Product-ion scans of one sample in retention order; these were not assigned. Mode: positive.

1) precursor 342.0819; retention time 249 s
m/e,intensity
105.030,92
106.034,11
149.057,100
150.061,17
163.072,6
182.973,5
212.981,7
220.989,7
239.000,25
265.014,27
266.020,4
267.015,8
281.033,9
283.026,90
284.030,17
285.030,6
340.112,8
342.081,17

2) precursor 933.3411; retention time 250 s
m/e,intensity
451.037,3
469.048,6
619.225,100
620.228,34
621.226,10
622.226,3
637.236,6
669.327,2
933.342,3

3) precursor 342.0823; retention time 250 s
m/e,intensity
105.030,88
106.034,6
149.057,100
150.060,11
163.072,3
182.971,5
194.968,3
212.982,6
220.990,3
238.997,12
265.015,19
267.014,5
281.029,10
283.025,80
284.027,13
285.034,7
340.111,6
342.083,26

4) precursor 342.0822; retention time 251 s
m/e,intensity
105.030,91
106.033,8
149.056,100
150.059,15
163.072,8
182.970,8
212.983,5
220.987,13
238.996,18
265.016,21
267.007,6
281.028,7
283.025,80
284.030,18
285.029,13
340.109,12
340.251,5
342.084,9

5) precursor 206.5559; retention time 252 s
m/e,intensity
105.030,100
106.031,4
125.957,4
136.966,7
164.963,5
179.001,5
182.974,4
183.970,4
194.118,4
194.988,4
195.046,22
196.951,4
197.011,10
200.983,12
204.053,7

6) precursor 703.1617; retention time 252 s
m/e,intensity
149.061,5
179.005,3
205.124,3
215.014,3
303.156,3
353.070,3
389.047,35
391.044,9
391.113,3
393.217,3
407.056,100
408.060,23
408.107,3
409.055,33
410.055,4
411.052,6
510.506,3
703.160,8

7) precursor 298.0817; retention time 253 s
m/e,intensity
81.066,52
112.046,46
120.089,36
125.992,52
132.978,50
161.057,40
213.052,44
233.126,64
242.120,44
248.876,40
257.239,46
258.172,38
263.228,52
268.000,44
271.072,78
281.051,100
282.054,36
284.030,48

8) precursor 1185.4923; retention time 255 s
m/e,intensity
236.118,7
280.173,5
337.121,5
345.066,5
368.177,7
569.120,5
665.325,4
825.351,5
851.072,6
967.767,5
1005.388,6
1088.135,4
1120.799,4
1125.466,16
1126.486,5
1149.306,5
1182.592,6
1185.491,100

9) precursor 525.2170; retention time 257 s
m/e,intensity
262.156,81
271.086,58
288.125,89
325.200,64
358.445,69
359.216,64
359.402,56
368.194,61
374.426,61
406.175,56
440.972,89
455.094,89
455.341,58
463.521,81
468.185,69
495.532,69
515.051,100
522.594,58

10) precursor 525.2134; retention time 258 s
m/e,intensity
89.057,8
142.074,7
163.010,7
195.138,8
217.038,7
247.164,9
263.932,7
283.020,8
288.162,9
322.070,7
337.100,7
358.012,8
407.821,9
409.127,15
434.017,9
499.051,7
501.496,8
525.208,100

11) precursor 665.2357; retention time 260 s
m/e,intensity
219.178,8
274.938,5
281.143,5
308.181,10
313.047,5
335.211,5
337.105,62
337.153,7
338.105,11
346.206,6
351.119,100
352.126,17
413.071,7
461.183,5
530.969,5
622.001,5
631.104,6
643.601,7

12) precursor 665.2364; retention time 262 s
m/e,intensity
191.109,4
285.187,4
333.212,4
333.230,4
334.925,3
337.106,100
338.109,30
351.121,87
352.135,23
352.218,3
353.117,6
374.077,5
425.070,6
521.911,6
555.735,4
612.943,5
662.405,3
663.433,6

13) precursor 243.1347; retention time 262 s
m/e,intensity
113.051,8
166.059,11
207.135,6
243.136,100

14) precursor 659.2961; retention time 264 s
m/e,intensity
115.071,8
285.094,6
287.166,7
304.997,7
315.124,7
318.179,11
332.165,7
337.100,21
345.179,100
346.185,14
365.132,10
429.126,7
455.244,9
477.715,10
484.138,7
518.976,9
546.633,8
608.234,7

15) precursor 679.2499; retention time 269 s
m/e,intensity
337.104,100
338.109,23
365.136,60
366.140,11
367.141,2

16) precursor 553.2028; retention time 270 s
m/e,intensity
137.003,3
149.060,18
166.092,4
193.085,8
276.101,4
333.100,6
334.087,4
361.140,4
365.206,4
503.114,3
548.802,4
550.343,4
550.613,4
550.820,5
551.320,23
551.450,4
551.573,11
553.206,100

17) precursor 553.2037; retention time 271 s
m/e,intensity
99.041,2
124.078,3
133.084,3
149.056,10
149.084,2
185.114,2
188.094,2
333.096,8
466.943,2
525.138,2
544.297,3
550.062,3
550.308,2
551.173,2
551.320,22
551.566,7
551.659,4
553.205,100

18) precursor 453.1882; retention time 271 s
m/e,intensity
111.079,6
133.080,6
145.109,5
176.085,6
195.112,6
217.100,5
219.091,6
229.123,6
317.172,8
337.190,6
339.221,6
387.267,5
388.255,5
417.298,6
419.316,5
443.194,7
451.303,6
453.188,100

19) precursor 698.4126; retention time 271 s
m/e,intensity
87.039,10
89.059,12
117.090,7
133.087,6
144.071,6
150.097,8
221.141,8
263.813,6
291.233,10
337.101,6
358.930,7
682.748,6
695.360,8
696.064,12
696.267,7
696.430,25
696.758,24
698.414,100

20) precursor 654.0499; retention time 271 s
m/e,intensity
89.055,4
117.088,6
133.083,8
137.057,4
143.107,4
144.074,3
188.101,4
247.202,4
254.148,4
337.104,100
338.110,30
353.173,9
488.360,4
615.431,4
647.060,4
652.282,5
652.352,5
654.050,70

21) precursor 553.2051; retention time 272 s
m/e,intensity
121.059,2
124.080,2
133.082,3
155.101,2
232.128,3
333.094,2
334.092,2
388.301,4
431.168,3
432.177,2
549.982,2
550.858,1
550.966,2
551.321,33
551.387,1
551.567,6
551.656,11
553.204,100

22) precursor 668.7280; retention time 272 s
m/e,intensity
89.056,7
133.084,7
166.088,5
177.108,10
188.099,4
221.138,5
291.237,6
311.201,5
333.216,5
407.205,8
495.261,5
537.122,5
625.023,4
661.726,6
666.498,4
666.712,9
667.080,15
668.724,100

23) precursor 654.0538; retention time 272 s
m/e,intensity
89.054,3
133.084,4
144.078,6
166.088,5
175.087,3
177.110,6
193.114,4
210.118,5
221.137,4
232.132,3
276.158,4
311.190,3
337.106,20
338.107,6
407.200,3
652.047,8
652.388,9
654.048,100

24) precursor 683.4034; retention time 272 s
m/e,intensity
221.131,5
291.226,5
311.201,5
319.198,8
337.105,43
338.111,21
339.113,6
355.222,6
365.136,61
366.138,67
367.141,9
407.199,5
680.358,13
680.430,5
681.365,6
681.454,5
681.745,14
683.401,100

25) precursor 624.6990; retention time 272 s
m/e,intensity
540.007,4
622.028,100
623.030,17
624.700,12

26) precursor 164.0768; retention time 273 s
m/e,intensity
105.030,100
106.033,12
164.076,28

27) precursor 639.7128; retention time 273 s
m/e,intensity
89.055,4
133.084,7
165.080,3
166.087,9
177.111,4
188.105,3
221.134,3
248.128,3
265.169,5
291.233,7
365.134,4
451.233,3
632.383,3
636.432,3
637.371,17
637.707,13
638.052,14
639.708,100

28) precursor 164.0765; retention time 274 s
m/e,intensity
105.030,100
106.034,13
164.077,40

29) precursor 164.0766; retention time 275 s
m/e,intensity
105.030,100
106.033,10
164.076,37

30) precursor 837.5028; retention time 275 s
m/e,intensity
89.057,2
131.067,1
133.083,6
155.095,1
177.110,3
210.114,2
221.132,2
247.205,2
277.094,1
365.143,3
451.227,1
757.456,1
794.454,1
794.956,2
834.488,5
835.018,8
835.518,9
837.500,100

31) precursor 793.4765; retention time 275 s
m/e,intensity
85.097,1
89.055,4
121.063,1
127.147,1
133.084,5
144.075,1
175.094,1
177.111,3
243.151,4
247.207,2
291.232,1
335.260,1
451.224,2
455.225,1
790.461,6
790.986,11
791.498,8
793.472,100

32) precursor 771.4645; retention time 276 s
m/e,intensity
89.056,1
117.087,1
124.077,1
133.085,2
166.087,2
177.109,5
221.135,1
247.204,1
291.229,3
335.262,1
365.137,3
427.105,6
428.109,1
433.051,2
768.451,4
768.982,9
769.479,9
771.459,100

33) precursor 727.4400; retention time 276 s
m/e,intensity
85.097,1
87.042,1
89.055,2
133.084,4
155.097,2
175.096,1
177.110,4
199.125,1
221.136,3
243.153,2
247.205,2
265.165,2
291.231,2
716.440,1
724.426,4
724.954,10
725.455,8
727.434,100

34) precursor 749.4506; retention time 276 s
m/e,intensity
89.055,2
117.089,1
133.082,4
146.089,1
155.096,1
165.090,1
177.109,3
221.138,3
243.147,1
247.206,2
265.164,2
291.229,3
311.203,1
451.232,1
746.437,3
746.965,11
747.466,8
749.448,100

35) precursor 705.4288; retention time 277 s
m/e,intensity
89.056,4
133.083,6
177.111,6
221.137,3
243.150,2
291.231,2
365.135,100
366.139,16
702.413,2
702.941,10
703.445,8
705.421,99

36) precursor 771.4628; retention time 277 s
m/e,intensity
89.054,2
133.083,5
165.090,2
166.087,2
177.111,6
219.116,2
221.137,3
247.201,1
265.161,3
287.175,2
291.225,2
407.212,1
617.875,2
705.923,2
768.463,4
768.983,9
769.485,6
771.460,100

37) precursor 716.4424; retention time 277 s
m/e,intensity
89.056,27
133.082,48
144.074,22
166.088,20
177.113,18
254.144,25
291.229,24
407.206,27
495.263,18
683.411,27
683.910,35
691.387,23
691.896,32
713.406,100
713.910,73
714.408,35
714.914,22
716.434,36

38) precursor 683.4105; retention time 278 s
m/e,intensity
89.055,2
124.076,1
133.084,4
155.096,1
177.111,4
188.103,1
243.151,1
247.203,1
291.234,2
337.105,1
338.112,1
365.133,3
366.138,2
672.418,2
680.400,2
680.925,5
681.435,5
683.407,100

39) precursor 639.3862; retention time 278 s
m/e,intensity
89.056,2
121.062,1
133.083,5
155.096,1
165.089,1
177.110,3
199.125,2
209.115,1
221.138,2
243.152,1
247.205,2
291.229,2
339.159,1
628.899,1
636.372,2
636.901,4
637.405,3
639.382,100

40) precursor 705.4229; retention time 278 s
m/e,intensity
89.055,2
133.081,3
166.081,1
177.110,3
188.101,1
221.142,3
254.143,1
291.232,2
365.135,10
366.138,2
639.380,2
694.430,1
694.936,2
702.410,2
702.749,1
702.947,8
703.446,4
705.421,100

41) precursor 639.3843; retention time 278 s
m/e,intensity
89.056,2
133.083,3
155.095,1
166.087,1
177.110,3
199.124,2
221.136,2
243.154,1
247.206,1
265.164,1
291.234,2
339.158,1
628.390,1
628.889,1
636.372,3
636.903,6
637.404,5
639.383,100

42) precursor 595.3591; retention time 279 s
m/e,intensity
89.055,3
121.059,1
133.084,3
146.090,1
155.099,2
165.089,2
166.088,1
177.109,4
199.125,1
210.117,1
221.138,1
243.151,1
291.232,2
584.366,1
592.348,2
592.870,3
593.373,3
595.356,100

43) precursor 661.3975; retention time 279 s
m/e,intensity
89.055,3
133.083,3
155.098,2
165.089,2
177.111,4
190.123,1
221.136,2
247.204,2
265.165,1
291.233,1
365.133,1
595.861,1
658.375,1
658.720,1
658.920,5
659.056,3
659.426,3
661.396,100

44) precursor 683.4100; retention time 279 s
m/e,intensity
87.039,1
89.055,1
133.082,2
144.074,2
149.096,1
177.112,3
199.123,2
291.234,2
337.100,2
338.112,1
365.138,3
366.140,3
672.414,1
672.922,1
680.396,1
680.925,7
681.430,7
683.409,100

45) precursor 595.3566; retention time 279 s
m/e,intensity
85.096,1
89.057,2
127.145,1
133.083,3
155.095,1
165.087,2
177.112,3
221.139,2
243.149,1
247.203,1
291.234,2
521.298,1
521.799,1
584.363,2
592.349,3
592.879,6
593.383,4
595.356,100

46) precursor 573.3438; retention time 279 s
m/e,intensity
85.098,1
89.056,2
133.084,3
165.091,2
177.111,3
221.138,1
247.203,1
291.232,2
499.279,1
562.850,2
570.334,4
570.666,1
570.833,3
570.860,3
571.007,2
571.335,2
571.363,2
573.342,100

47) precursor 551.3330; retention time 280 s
m/e,intensity
85.094,1
89.055,2
102.066,1
121.061,2
133.083,3
155.099,1
166.087,1
177.110,3
199.123,2
209.115,1
247.203,2
291.232,1
477.270,1
540.338,2
548.322,3
548.844,2
549.323,1
551.331,100

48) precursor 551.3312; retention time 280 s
m/e,intensity
85.096,1
87.040,1
89.055,1
121.061,2
133.083,4
134.081,1
165.092,1
177.110,1
199.125,1
221.139,1
291.234,2
477.769,1
540.345,1
540.839,1
548.323,4
548.851,2
549.359,3
551.330,100

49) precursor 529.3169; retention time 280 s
m/e,intensity
85.093,1
87.039,1
89.052,1
121.063,1
133.084,2
146.090,2
155.094,1
165.085,2
177.110,3
199.116,1
291.229,1
455.246,1
526.317,1
526.642,2
526.811,1
526.975,1
527.319,2
529.317,100

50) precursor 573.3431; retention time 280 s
m/e,intensity
85.097,1
89.056,3
127.145,1
133.083,4
221.135,2
247.207,2
291.234,1
353.217,1
407.193,2
451.232,1
510.302,1
570.336,6
570.667,8
570.851,3
571.001,4
571.336,6
571.664,2
573.343,100

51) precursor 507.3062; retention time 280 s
m/e,intensity
85.098,1
89.054,1
102.062,1
121.061,2
124.078,1
133.085,6
147.080,1
155.099,1
165.090,1
177.109,3
232.130,2
247.203,1
347.158,2
440.158,2
458.162,1
504.299,4
504.801,3
507.303,100

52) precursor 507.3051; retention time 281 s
m/e,intensity
89.055,3
89.076,2
121.062,3
133.082,3
155.095,2
166.090,3
282.072,2
291.230,2
317.216,2
358.182,2
376.206,2
451.250,2
458.153,2
504.291,5
504.794,2
505.296,2
505.325,2
507.304,100

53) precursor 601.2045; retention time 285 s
m/e,intensity
87.037,1
133.084,2
177.111,1
188.110,1
221.138,2
233.073,2
234.081,1
381.095,4
382.097,1
382.118,1
479.167,1
538.889,1
562.162,1
583.453,2
598.385,1
598.503,1
599.351,2
601.204,100

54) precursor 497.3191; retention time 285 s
m/e,intensity
85.095,3
87.041,2
89.056,3
99.111,2
113.130,1
133.082,5
177.105,2
301.274,2
433.879,1
460.072,2
486.827,2
494.324,2
494.355,1
494.811,3
495.305,5
495.385,1
495.600,2
497.320,100

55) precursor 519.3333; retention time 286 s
m/e,intensity
133.084,2
508.339,2
516.839,2
517.371,100
519.332,70

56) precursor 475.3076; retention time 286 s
m/e,intensity
89.057,2
99.111,2
133.083,3
472.290,3
473.345,100
475.307,85

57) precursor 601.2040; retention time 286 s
m/e,intensity
97.098,1
100.015,1
102.065,1
177.115,1
193.131,1
199.124,1
233.078,2
237.153,1
319.220,1
365.131,1
381.090,5
382.096,2
479.164,2
480.169,1
484.352,1
554.824,1
599.345,1
601.206,100

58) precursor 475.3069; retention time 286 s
m/e,intensity
89.059,3
133.086,2
221.136,2
243.152,2
464.315,3
472.294,4
472.800,4
473.345,76
475.307,100

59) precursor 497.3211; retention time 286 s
m/e,intensity
89.053,3
113.111,1
119.067,1
133.082,7
177.116,1
232.127,2
249.148,1
265.009,1
265.163,1
327.206,1
373.212,1
410.259,1
486.835,2
494.311,5
494.808,1
495.321,2
495.361,1
497.319,100

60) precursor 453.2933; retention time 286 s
m/e,intensity
80.049,1
89.055,1
99.112,1
131.067,1
133.086,6
155.097,1
177.111,4
178.113,1
183.077,1
210.118,2
257.241,1
352.203,1
418.013,1
429.283,1
443.258,1
450.787,3
451.289,1
453.293,100

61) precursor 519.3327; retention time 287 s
m/e,intensity
133.082,4
177.112,3
221.134,2
469.570,1
508.349,2
516.862,2
517.372,69
519.334,100

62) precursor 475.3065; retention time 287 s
m/e,intensity
85.097,3
113.128,1
133.084,2
146.093,1
155.099,1
177.110,2
188.100,1
199.123,1
373.211,3
374.221,1
384.241,1
432.762,1
464.323,1
472.297,3
472.798,4
473.346,44
475.306,100

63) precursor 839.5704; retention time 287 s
m/e,intensity
85.098,1
133.084,1
177.109,1
221.130,1
421.763,1
507.562,1
516.561,1
536.544,1
539.346,1
601.209,1
650.393,1
765.946,1
822.389,1
830.585,1
835.618,2
836.622,1
837.558,1
839.571,100

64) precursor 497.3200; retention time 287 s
m/e,intensity
97.097,1
102.063,1
133.082,4
134.095,1
151.092,1
177.114,2
178.112,1
213.119,1
227.240,1
279.248,1
302.262,1
338.205,1
486.326,3
490.032,1
494.299,1
495.321,2
495.374,1
497.319,100

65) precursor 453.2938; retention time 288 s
m/e,intensity
85.096,2
89.055,2
113.131,1
133.084,4
155.097,2
159.096,1
166.093,1
177.112,4
185.094,1
276.152,1
331.808,1
387.254,1
428.774,1
442.292,1
450.285,2
450.782,2
451.295,1
453.293,100

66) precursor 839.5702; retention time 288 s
m/e,intensity
165.002,1
315.822,1
652.770,1
810.195,1
835.640,2
836.600,1
837.539,1
839.570,100

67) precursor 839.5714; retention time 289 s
m/e,intensity
177.112,1
419.172,1
458.754,1
818.605,1
836.626,1
839.569,100

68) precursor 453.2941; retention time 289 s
m/e,intensity
80.046,1
89.055,2
90.057,1
113.127,1
124.085,1
133.082,5
166.094,2
183.206,1
221.141,2
223.061,1
341.700,1
351.200,2
351.699,1
450.284,2
450.779,2
451.309,1
451.720,1
453.292,100

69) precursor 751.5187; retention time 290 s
m/e,intensity
747.587,1
751.518,100

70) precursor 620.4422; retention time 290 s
m/e,intensity
413.976,3
415.966,2
455.984,2
475.997,1
477.990,4
540.005,5
558.017,4
617.426,2
620.443,100

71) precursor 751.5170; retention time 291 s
m/e,intensity
751.518,100

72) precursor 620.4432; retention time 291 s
m/e,intensity
331.956,2
393.969,2
475.991,2
477.992,3
540.007,7
558.018,2
620.442,100

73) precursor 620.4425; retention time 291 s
m/e,intensity
393.969,2
477.988,2
540.003,7
558.018,2
620.443,100

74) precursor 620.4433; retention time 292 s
m/e,intensity
393.964,2
475.992,3
477.989,3
540.005,7
558.016,3
620.443,100

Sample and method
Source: Homo sapiens
Mass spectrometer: maXis
Study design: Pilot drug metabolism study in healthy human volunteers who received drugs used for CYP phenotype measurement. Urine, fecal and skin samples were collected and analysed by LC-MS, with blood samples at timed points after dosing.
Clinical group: healthy
Material: feces
Title: DrugMetabolism
Accession: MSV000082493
